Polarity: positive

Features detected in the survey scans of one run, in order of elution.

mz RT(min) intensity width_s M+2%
218.974 0.08 4.3e3 2 -
257.979 0.13 7.0e3 9 -
220.026 0.13 6.0e3 5 -
239.969 0.14 4.0e3 2 -
231.910 0.15 5.2e3 3 -
197.173 0.16 8.3e3 17 -
129.979 0.16 3.9e3 3 -
279.092 0.16 6.6e3 4 -
231.910 0.22 5.0e3 3 -
236.999 0.22 4.3e3 2 -
279.092 0.23 7.1e3 3 -
272.936 0.23 5.5e3 5 -
232.927 0.24 6.0e3 4 -
218.974 0.25 4.7e3 3 -
255.010 0.25 3.8e3 8 -
232.930 0.26 5.8e3 2 -
126.990 0.26 4.4e3 14 -
220.023 0.27 7.0e3 5 -
185.559 0.27 3.7e3 4 -
295.120 0.28 8.9e3 2 -
297.117 0.28 6.0e3 2 -
265.146 0.29 8.6e3 2 -
259.143 0.29 4.2e3 2 -
146.164 0.29 2.5e4 2 -
129.137 0.29 2.4e4 3 -
208.087 0.29 4.7e3 2 -
112.111 0.30 1.8e4 2 -
215.224 0.30 4.7e3 2 -
239.966 0.30 1.8e4 2 -
273.955 0.30 1.6e4 4 -
126.995 0.30 9.1e3 2 -
145.008 0.30 8.2e3 2 -
186.035 0.30 5.6e3 2 -
282.064 0.30 3.9e3 2 -
177.569 0.30 3.6e3 2 -
187.056 0.31 3.1e4 2 15
82.014 0.31 2.9e4 2 -
257.979 0.31 2.5e4 2 -
301.037 0.31 2.2e4 1 -
169.046 0.31 2.2e4 1 -
224.992 0.31 2.1e4 2 -
198.941 0.31 2.0e4 2 -
146.028 0.31 1.7e4 2 -
255.942 0.31 1.4e4 1 -
323.094 0.31 9.9e3 2 -
168.025 0.31 8.7e3 2 -
168.566 0.31 8.4e3 2 -
300.076 0.31 7.5e3 2 -
341.103 0.31 7.5e3 2 -
303.036 0.31 6.6e3 1 -
159.560 0.31 6.1e3 2 -
83.014 0.31 5.1e3 1 -
239.032 0.31 5.0e3 1 -
275.987 0.31 4.9e3 2 -
153.033 0.31 4.5e3 2 -
225.988 0.31 2.4e4 1 -
109.075 0.31 1.4e4 2 -
126.102 0.31 9.7e3 2 -
73.530 0.31 5.4e3 2 -
215.089 0.32 2.8e4 1 -
299.042 0.32 1.4e4 1 -
298.188 0.32 4.3e3 2 -
443.129 0.32 1.8e4 1 -
169.094 0.32 1.3e4 1 -
510.955 0.33 2.9e4 1 -
304.896 0.33 2.6e4 1 -
291.014 0.33 2.5e4 1 -
459.103 0.33 2.3e4 1 -
436.946 0.33 1.6e4 1 -
376.975 0.33 1.5e4 1 -
562.968 0.33 1.5e4 1 -
494.982 0.33 1.4e4 1 -
475.077 0.33 1.2e4 1 -
189.160 0.33 9.5e3 1 -
188.176 0.33 9.0e3 2 -
456.847 0.33 8.4e3 2 -
662.904 0.33 8.4e3 2 -
200.041 0.33 8.3e3 1 -
178.058 0.33 6.9e3 2 -
205.155 0.33 5.9e3 1 -
252.884 0.33 3.8e3 1 -
358.836 0.33 3.2e4 1 -
562.803 0.33 3.2e4 1 -
526.762 0.33 3.0e4 1 -
342.862 0.33 2.9e4 1 -
578.776 0.33 2.7e4 1 -
394.877 0.33 2.6e4 1 -
496.813 0.33 2.6e4 1 -
292.846 0.33 2.5e4 1 -
526.927 0.33 2.3e4 1 -
462.866 0.33 2.0e4 1 -
387.009 0.33 2.0e4 1 -
124.922 0.33 2.0e4 1 -
546.827 0.33 1.9e4 1 -
630.790 0.33 1.9e4 1 -
219.083 0.33 1.8e4 1 -
390.950 0.33 1.7e4 1 -
306.986 0.33 1.7e4 1 -
662.739 0.33 1.4e4 1 -
730.729 0.33 1.3e4 1 -
614.817 0.33 8.9e3 1 -
371.033 0.33 7.0e3 1 -
383.939 0.33 6.9e3 1 -
487.111 0.33 5.7e3 1 -
606.948 0.33 5.6e3 1 -
470.970 0.33 4.8e3 1 -
106.950 0.33 4.7e3 1 -
392.951 0.33 4.7e3 2 -
253.030 0.34 2.9e4 1 -
402.982 0.34 2.0e4 1 -
319.020 0.34 9.5e3 1 -
233.987 0.34 9.3e3 2 -
197.100 0.34 7.4e3 2 -
179.090 0.34 5.6e3 2 -
213.075 0.34 2.9e4 2 -
196.877 0.34 2.6e4 2 -
156.883 0.34 3.6e3 1 -
280.092 0.35 3.2e4 2 -
217.937 0.35 1.2e4 2 -
203.931 0.35 8.9e3 2 -
180.903 0.35 8.3e3 1 -
380.911 0.35 6.2e3 1 -
290.145 0.35 2.3e4 2 -
348.934 0.35 2.2e4 2 -
185.959 0.35 1.6e4 2 -
189.134 0.35 1.6e4 1 -
169.985 0.35 1.1e4 1 -
399.147 0.35 8.9e3 2 -
162.956 0.35 8.7e3 1 -
157.107 0.35 7.2e3 2 -
479.960 0.35 5.9e3 2 -
169.059 0.35 5.6e3 1 -
151.047 0.35 4.1e3 2 -
290.149 0.36 1.7e4 2 -
364.906 0.36 1.5e4 2 -
241.032 0.36 1.3e4 2 -
320.976 0.36 1.1e4 2 -
124.998 0.36 1.0e4 1 -
304.162 0.36 7.6e3 3 -
451.990 0.36 5.3e3 1 -
402.968 0.36 5.0e3 2 -
301.188 0.36 3.9e3 2 -
286.044 0.36 3.7e3 1 -
283.020 0.36 2.8e4 2 -
102.054 0.36 1.4e4 1 -
126.021 0.36 1.1e4 2 -
276.157 0.36 1.1e4 2 -
908.273 0.36 1.1e4 2 -
336.951 0.36 1.0e4 3 -
362.012 0.36 9.8e3 2 -
549.057 0.36 9.3e3 2 -
892.300 0.36 7.3e3 3 -
565.027 0.36 6.8e3 2 -
652.081 0.36 4.8e3 1 -
335.075 0.36 4.3e3 2 -
533.084 0.36 4.0e3 2 -
377.975 0.36 3.9e3 2 -
103.038 0.36 3.7e3 2 -
674.068 0.36 3.6e3 1 -
381.082 0.37 2.2e4 2 -
219.047 0.37 1.9e4 2 -
344.086 0.37 1.7e4 2 -
365.107 0.37 1.6e4 2 -
114.065 0.37 1.6e4 2 -
340.022 0.37 1.4e4 2 -
324.051 0.37 1.2e4 2 -
381.963 0.37 8.5e3 2 -
892.293 0.37 6.4e3 3 -
80.972 0.37 4.0e3 2 -
543.138 0.37 2.0e4 2 10
292.108 0.37 1.3e4 2 -
746.218 0.37 1.2e4 2 -
262.100 0.37 1.1e4 2 -
730.244 0.37 9.6e3 2 -
83.059 0.37 5.0e3 2 -
310.114 0.37 4.6e3 2 -
414.974 0.37 4.5e3 5 -
487.037 0.38 2.6e4 1 -
244.078 0.38 2.0e4 2 -
288.246 0.38 1.9e4 2 -
503.008 0.38 1.8e4 1 -
260.172 0.38 1.6e4 2 -
465.273 0.38 1.2e4 1 -
332.097 0.38 1.2e4 2 -
352.064 0.38 1.1e4 2 -
584.163 0.38 9.9e3 2 -
158.128 0.38 9.8e3 2 -
138.054 0.38 9.4e3 2 -
300.057 0.38 9.3e3 3 -
471.063 0.38 8.1e3 2 -
568.188 0.38 6.8e3 2 -
171.148 0.38 6.4e3 2 -
600.976 0.38 5.3e3 2 -
509.020 0.38 4.9e3 2 -
585.005 0.38 4.8e3 2 -
590.062 0.38 4.3e3 2 -
628.023 0.38 4.3e3 2 -
612.046 0.38 4.1e3 1 -
505.010 0.38 3.7e3 2 -
705.191 0.38 3.0e4 2 10
